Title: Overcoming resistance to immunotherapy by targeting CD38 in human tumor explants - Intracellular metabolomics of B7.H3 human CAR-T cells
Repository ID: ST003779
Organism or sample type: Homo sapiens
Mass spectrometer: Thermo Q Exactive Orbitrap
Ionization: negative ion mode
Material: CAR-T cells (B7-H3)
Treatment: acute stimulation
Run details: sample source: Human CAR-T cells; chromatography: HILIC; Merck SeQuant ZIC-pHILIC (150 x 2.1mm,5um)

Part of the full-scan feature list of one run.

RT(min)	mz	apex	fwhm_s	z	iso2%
3.89	269.115	2.5e5	8	-	-
3.89	282.110	2.5e5	8	-	-
3.89	224.094	2.4e5	8	-	-
3.89	252.100	2.4e5	6	-	-
3.89	155.035	2.4e5	21	-	-
3.89	266.115	2.4e5	10	-	-
3.89	285.109	2.3e5	9	-	-
3.89	147.056	2.3e5	8	-	-
3.89	294.109	2.3e5	13	-	-
3.89	312.121	2.1e5	7	-	-
3.89	265.083	2.1e5	8	-	-
3.89	254.115	2.0e5	8	-	-
3.89	124.040	2.0e5	31	-	-
3.89	208.072	1.9e5	6	-	-
3.89	188.094	1.9e5	8	-	-
3.89	177.041	1.9e5	10	-	-
3.89	172.051	1.9e5	9	-	-
3.89	201.089	1.9e5	7	-	-
3.89	270.110	1.8e5	6	-	-
3.89	255.051	1.8e5	14	-	-
3.89	143.036	1.7e5	7	-	-
3.89	127.051	1.7e5	9	-	-
3.89	239.067	1.7e5	10	-	-
3.89	242.067	1.5e5	14	-	-
3.89	229.073	1.5e5	9	-	-
3.89	226.109	1.5e5	10	-	-
3.91	175.062	1.4e6	3	-	-
3.91	198.078	8.3e5	5	-	-
3.91	185.009	7.7e5	19	-	-
3.91	105.046	7.1e5	6	-	-
3.91	214.073	6.6e5	5	-	-
3.91	161.047	5.8e5	5	-	-
3.91	228.089	5.2e5	6	-	-
3.91	91.030	4.6e5	13	-	-
3.91	111.020	4.4e5	9	-	-
3.91	178.062	4.4e5	5	-	-
3.91	194.939	4.1e5	6	-	-
3.91	164.046	4.0e5	8	-	-
3.91	205.073	4.0e5	8	-	-
3.91	152.046	3.9e5	6	-	-
3.91	95.025	3.6e5	16	-	-
3.91	196.062	3.5e5	5	-	-
3.91	199.062	3.3e5	8	-	-
3.91	188.057	3.3e5	12	-	-
3.91	219.088	3.1e5	6	-	-
3.91	164.083	2.9e5	6	-	-
3.91	150.030	2.9e5	6	-	-
3.91	123.020	2.9e5	5	-	-
3.91	120.020	2.8e5	9	-	-
3.91	185.046	2.7e5	10	-	-
3.91	162.031	2.7e5	6	-	-
3.91	134.072	2.5e5	6	-	-
3.91	174.954	2.4e5	8	-	-
3.91	112.040	2.2e5	15	-	-
3.91	168.077	2.1e5	9	-	-
3.93	224.020	5.1e5	14	-	-
3.96	95.980	1.2e6	171	-	-
3.96	194.045	1.2e6	22	1	-
3.96	258.061	5.7e5	39	-	-
3.96	117.019	3.7e5	14	-	-
3.96	164.035	2.1e5	24	-	-
3.96	289.101	2.1e5	25	-	-
4.00	153.060	1.9e5	19	-	-
4.02	267.062	2.4e5	39	-	-
4.02	429.078	1.7e5	36	-	-
4.02	136.999	1.6e5	54	-	-
4.04	277.056	2.7e5	22	-	-
4.04	176.035	1.5e5	31	-	-
4.06	154.064	2.3e5	31	-	-
4.08	115.040	6.3e5	28	-	-
4.08	122.048	3.9e5	30	-	-
4.08	153.060	1.9e5	18	-	-
4.08	249.061	1.6e5	23	-	-
4.10	247.033	8.3e5	35	-	-
4.10	167.046	8.1e5	34	-	-
4.10	192.033	7.5e5	30	1	-
4.10	198.040	4.8e5	29	-	-
4.10	93.046	3.9e5	28	-	-
4.10	217.022	2.8e5	36	-	-
4.10	257.066	2.7e5	32	-	-
4.10	123.060	2.4e5	30	-	-
4.12	170.045	1.0e6	29	1	-
4.12	241.046	4.6e5	24	-	-
4.16	533.112	7.1e5	22	1	-
4.16	486.136	6.1e5	13	1	-
4.16	281.077	1.7e5	53	-	-
4.16	555.095	1.6e5	18	-	-
4.18	455.023	3.1e5	29	-	-
4.18	436.016	1.6e5	32	-	-
4.18	349.004	1.5e5	16	-	-
4.20	108.033	3.3e5	29	-	-
4.20	124.053	2.9e5	29	-	-
4.21	354.987	2.5e5	30	-	-
4.21	103.040	1.9e5	25	-	-
4.21	170.065	1.9e5	29	-	-
4.21	129.030	1.8e5	30	-	-
4.23	437.013	5.1e5	34	1	-
4.23	123.061	3.8e5	29	-	-
4.23	532.141	3.6e5	28	1	-
4.23	359.035	2.8e5	30	-	-
4.25	443.111	6.1e5	13	1	-
4.25	153.990	4.2e5	19	-	-
4.25	275.040	3.2e5	29	-	-
4.25	283.029	3.0e5	15	-	-
4.25	655.127	2.7e5	18	-	-
4.25	607.171	2.3e5	23	-	-
4.25	371.126	2.2e5	12	-	-
4.25	114.056	1.6e5	41	-	-
4.27	241.035	4.9e5	20	-	-
4.27	429.027	4.8e5	44	1	-
4.27	399.056	2.9e5	27	-	-
4.27	277.044	2.2e5	44	-	-
4.27	299.026	2.0e5	35	-	-
4.29	154.947	7.8e5	6	-	-
4.29	155.082	6.2e5	23	-	-
4.29	174.954	2.9e5	6	-	-
4.29	173.957	2.7e5	6	-	-
4.29	134.061	2.2e5	15	-	-
4.29	113.035	2.2e5	16	-	-
4.29	507.004	1.6e5	9	-	-
4.31	159.067	1.4e6	6	-	-
4.31	175.062	1.3e6	6	-	-
4.31	133.040	1.3e6	37	-	-
4.31	130.041	1.2e6	5	-	-
4.31	136.051	1.2e6	6	-	-
4.31	147.067	1.1e6	5	-	-
4.31	186.078	1.0e6	5	-	-
4.31	120.056	9.8e5	6	-	-
4.31	189.078	9.1e5	5	-	-
4.31	162.067	9.0e5	6	-	-
4.31	105.045	8.5e5	6	-	-
4.31	202.073	8.4e5	6	-	-
4.31	198.078	8.2e5	6	-	-
4.31	187.062	8.2e5	6	-	-
4.31	150.067	8.0e5	6	-	-
4.31	119.025	7.8e5	5	-	-
4.31	161.047	7.8e5	5	-	-
4.31	172.062	7.7e5	6	-	-
4.31	216.088	7.6e5	5	-	-
4.31	177.078	7.3e5	5	-	-
4.31	160.051	7.3e5	5	-	-
4.31	228.089	7.2e5	6	-	-
4.31	200.094	7.1e5	6	-	-
4.31	201.078	7.1e5	5	-	-
4.31	214.073	7.0e5	5	-	-
4.31	367.105	6.7e5	7	-	-
4.31	173.083	6.6e5	6	-	-
4.31	210.078	6.3e5	5	-	-
4.31	173.046	6.1e5	5	-	-
4.31	108.020	6.1e5	7	-	-
4.31	149.047	5.9e5	6	-	-
4.31	144.056	5.7e5	5	-	-
4.31	366.121	5.5e5	5	-	-
4.31	184.062	5.5e5	7	-	-
4.31	225.089	5.4e5	6	-	-
4.31	146.072	5.2e5	5	-	-
4.31	185.083	4.9e5	5	-	-
4.31	174.067	4.9e5	6	-	-
4.31	178.062	4.7e5	5	-	-
4.31	190.073	4.7e5	6	-	-
4.31	166.062	4.6e5	6	-	-
4.31	158.047	4.5e5	6	-	-
4.31	164.046	4.5e5	6	-	-
4.31	204.089	4.4e5	6	-	-
4.31	212.094	4.4e5	5	-	-
4.31	243.099	4.4e5	6	-	-
4.31	255.099	4.3e5	6	-	-
4.31	237.089	4.3e5	6	-	-
4.31	124.051	4.3e5	8	-	-
4.31	191.093	4.3e5	3	-	-
4.31	146.036	4.3e5	7	-	-
4.31	179.057	4.2e5	12	-	-
4.31	183.067	4.2e5	7	-	-
4.31	138.067	4.1e5	7	-	-
4.31	241.084	4.1e5	6	-	-
4.31	203.093	4.0e5	5	-	-
4.31	160.063	3.9e5	5	-	-
4.31	196.062	3.8e5	5	-	-
4.31	116.025	3.7e5	5	-	-
4.31	108.056	3.7e5	8	-	-
4.31	193.073	3.6e5	8	-	-
4.31	191.057	3.6e5	3	-	-
4.31	205.073	3.6e5	3	-	-
4.31	239.104	3.5e5	7	-	-
4.31	150.031	3.5e5	6	-	-
4.31	213.089	3.3e5	8	-	-
4.31	174.078	3.3e5	6	-	-
4.31	156.056	3.2e5	7	-	-
4.31	199.062	3.2e5	6	-	-
4.31	152.046	3.2e5	8	-	-
4.31	203.057	3.2e5	5	-	-
4.31	232.083	3.0e5	7	-	-
4.31	176.046	3.0e5	10	-	-
4.31	158.036	2.9e5	8	-	-
4.31	169.052	2.9e5	6	-	-
4.31	180.077	2.9e5	7	-	-
4.31	253.083	2.9e5	8	-	-
4.31	226.073	2.8e5	7	-	-
4.31	219.088	2.8e5	3	-	-
4.31	240.089	2.7e5	7	-	-
4.31	223.073	2.7e5	7	-	-
4.31	177.041	2.7e5	9	-	-
4.31	267.099	2.6e5	8	-	-
4.31	213.078	2.5e5	7	-	-
4.31	164.082	2.5e5	8	-	-
4.31	172.051	2.5e5	6	-	-
4.31	190.062	2.4e5	12	-	-
4.31	215.056	2.4e5	27	-	-
4.31	176.082	2.4e5	5	-	-
4.31	224.094	2.3e5	5	-	-
4.31	252.100	2.3e5	5	-	-
4.31	194.939	2.3e5	8	-	-
4.31	266.115	2.3e5	9	-	-
4.31	227.104	2.2e5	7	-	-
4.31	218.068	2.2e5	6	-	-
4.31	134.072	2.2e5	12	-	-
4.31	201.089	2.1e5	6	-	-
4.31	284.125	2.1e5	9	-	-
4.31	165.078	2.0e5	14	-	-
4.31	239.067	2.0e5	17	-	-
4.31	264.099	1.9e5	5	-	-
4.31	194.057	1.8e5	13	-	-
4.31	192.077	1.7e5	14	-	-
4.31	208.072	1.7e5	15	-	-
4.31	138.030	1.6e5	7	-	-
4.31	137.072	1.6e5	52	-	-
4.31	296.089	1.5e5	29	-	-
4.35	103.003	1.2e6	20	-	-
4.35	134.047	6.9e5	7	-	-
4.35	152.054	2.1e5	66	-	-
4.35	82.030	1.8e5	132	-	-
4.37	285.025	1.1e6	20	1	-
4.39	123.052	1.6e5	12	-	-
4.41	394.964	7.8e5	30	1	-
4.41	134.047	6.3e5	9	-	-
4.41	238.035	2.0e5	32	-	-
4.43	477.099	4.9e5	14	-	-
4.45	229.082	1.5e6	36	1	-
4.45	87.008	1.3e6	24	-	-
4.45	232.924	1.0e6	6	-	-
4.45	139.051	9.2e5	44	-	-
4.45	218.103	7.5e5	38	-	-
4.45	309.108	1.8e5	54	-	-
4.45	369.046	1.8e5	12	-	-
4.45	96.009	1.8e5	20	-	-
4.47	163.062	1.1e6	6	-	-
4.47	277.017	2.8e5	8	-	-
4.47	216.088	2.7e5	8	-	-
4.47	86.025	2.6e5	34	-	-
4.47	97.040	2.4e5	7	-	-
4.47	194.093	2.1e5	47	-	-
4.48	215.067	3.3e5	22	-	-
4.48	208.119	3.1e5	15	-	-
4.48	445.073	2.0e5	12	-	-
4.48	209.031	1.7e5	21	-	-
4.48	115.999	1.6e5	21	-	-
4.50	95.980	1.1e6	104	-	-
4.50	229.134	5.5e5	56	-	-
4.52	219.051	2.9e5	35	-	-
4.54	199.072	4.8e5	22	-	-
4.56	211.024	6.3e5	13	-	-
4.60	496.075	3.9e5	13	1	-
4.60	74.033	1.5e5	27	-	-
4.62	115.070	9.8e5	14	-	-
4.62	468.991	3.6e5	25	-	-
4.62	404.046	3.4e5	13	-	-
4.62	174.017	3.0e5	21	-	-
4.62	313.037	1.9e5	34	-	-
4.62	479.069	1.8e5	30	-	-
4.62	351.102	1.7e5	53	-	-
4.62	175.032	1.6e5	12	-	-
4.64	112.051	1.1e6	15	-	-
4.64	391.014	8.0e5	24	-	-
4.64	350.036	4.3e5	29	-	-
4.64	433.062	3.2e5	21	-	-
4.64	187.025	2.7e5	35	-	-
4.64	583.074	2.3e5	10	-	-
4.66	169.014	1.3e6	24	1	-
4.66	309.022	1.2e6	20	1	-
4.66	117.019	1.1e6	30	-	-
4.66	269.030	9.3e5	27	-	-
4.66	145.014	8.0e5	29	-	-
4.66	210.040	7.3e5	19	1	-
4.66	575.089	7.3e5	15	1	-
4.66	443.063	7.0e5	15	1	-
4.66	225.040	6.5e5	24	-	-
4.66	135.029	5.2e5	22	-	-
4.66	639.151	4.8e5	31	1	-
4.66	303.035	4.7e5	20	-	-
4.66	183.029	4.3e5	28	-	-
4.66	319.030	3.9e5	22	-	-
4.66	139.003	3.8e5	28	-	-
4.66	185.009	2.9e5	27	-	-
4.66	390.018	2.4e5	24	-	-
4.66	213.040	2.1e5	29	-	-
4.68	166.051	2.7e5	22	-	-
4.70	189.004	9.6e5	28	-	-
4.70	315.035	4.9e5	32	-	-
4.70	213.088	2.7e5	21	-	-
4.70	561.121	2.2e5	34	-	-
4.70	196.072	1.8e5	43	-	-
4.70	245.010	1.6e5	19	-	-
4.70	155.002	1.6e5	16	-	-
4.72	85.029	1.1e6	21	-	-
4.72	125.024	3.8e5	34	-	-
4.72	321.046	2.1e5	20	-	-
4.72	112.971	2.1e5	13	-	-
4.72	183.006	1.9e5	15	-	-
4.74	221.030	8.2e5	31	-	-
4.74	240.051	3.0e5	24	-	-
4.74	328.980	2.7e5	20	-	-
4.75	242.030	4.1e5	42	-	-
4.75	347.042	1.5e5	19	-	-
4.77	529.094	3.1e5	24	-	-
4.79	153.019	4.3e5	30	-	-
4.79	331.047	2.8e5	52	-	-
4.81	171.030	7.0e5	37	-	-
4.81	284.041	3.4e5	38	-	-
4.81	239.104	1.6e5	10	-	-
4.83	221.066	1.1e6	35	1	-
4.83	171.067	8.8e5	7	-	-
4.83	121.052	7.5e5	7	-	-
4.83	153.030	7.4e5	41	-	-
4.83	148.051	5.9e5	8	-	-
4.83	254.078	5.4e5	50	1	-
4.83	159.067	5.0e5	6	-	-
4.83	118.041	4.8e5	9	-	-
4.83	337.067	4.6e5	35	1	-
4.83	186.078	4.3e5	7	-	-
4.83	147.067	3.8e5	8	-	-
4.83	173.083	3.6e5	7	-	-
4.83	189.078	3.2e5	9	-	-
4.83	141.019	3.0e5	46	-	-
4.83	210.078	2.7e5	9	-	-
4.83	225.089	2.6e5	8	-	-
4.83	228.089	2.5e5	10	-	-
4.83	185.083	2.2e5	9	-	-
4.83	133.014	2.1e5	50	-	-
4.85	130.041	5.3e5	7	-	-
4.85	200.094	3.7e5	7	-	-
4.85	144.056	2.7e5	7	-	-
4.85	255.099	1.8e5	12	-	-
4.85	156.056	1.6e5	5	-	-
4.87	147.045	2.3e5	16	-	-
4.87	271.045	1.6e5	58	-	-
4.89	111.020	5.7e5	20	-	-
4.89	214.091	1.6e5	16	-	-
4.91	173.095	1.5e6	16	-	-
4.91	442.080	2.5e5	29	-	-
4.93	156.075	5.1e5	15	-	-
4.93	243.061	5.0e5	20	-	-
4.93	190.018	2.4e5	38	-	-
4.93	228.098	1.5e5	19	-	-
4.97	258.061	5.3e5	42	1	-
4.97	317.051	3.4e5	31	-	-
5.01	409.025	2.2e5	50	-	-
5.03	173.009	9.4e5	29	-	-
5.03	156.030	2.8e5	38	-	-
5.03	127.040	1.8e5	24	-	-
5.04	345.063	3.5e5	81	-	-
5.06	268.046	1.7e5	38	-	-
5.08	130.051	1.9e5	45	-	-
5.08	181.050	1.7e5	30	-	-
5.10	185.093	7.8e5	14	-	-
5.10	166.018	6.3e5	33	-	-
5.10	197.009	5.2e5	28	-	-
5.12	169.061	6.3e5	20	-	-
5.12	155.046	4.6e5	33	-	-
5.12	333.056	1.8e5	29	-	-
5.14	273.072	8.4e5	66	1	-
5.14	117.036	6.4e5	6	-	-
5.14	228.051	5.1e5	72	-	-
5.16	327.996	3.8e5	59	-	-
5.18	413.083	9.7e5	44	-	-
5.18	197.056	2.9e5	53	-	-
5.20	207.044	4.1e5	44	-	-
5.22	250.019	2.5e5	59	-	-
5.24	135.031	1.2e6	16	-	-
5.24	199.024	5.1e5	125	-	-
5.24	195.013	2.9e5	10	-	-
5.24	245.077	2.6e5	34	-	-
5.24	189.021	1.9e5	12	-	-
5.24	82.954	1.7e5	16	-	-
5.24	371.062	1.7e5	49	-	-
5.26	71.014	6.1e5	21	-	-
5.26	100.040	3.4e5	26	-	-
5.26	132.996	3.1e5	12	-	-
5.26	293.051	2.2e5	44	-	-
5.26	147.049	1.8e5	48	-	-
5.28	241.035	4.1e5	53	-	-
5.28	88.040	3.0e5	50	-	-
5.28	289.103	2.6e5	20	-	-
5.28	74.025	1.6e5	84	-	-
5.30	225.051	8.2e5	43	-	-
5.30	116.040	3.6e5	14	-	-
5.30	140.035	3.1e5	28	-	-
5.30	170.996	3.0e5	183	-	-
5.30	301.084	2.9e5	31	-	-
5.30	217.035	2.9e5	41	-	-
5.30	157.014	2.8e5	26	-	-
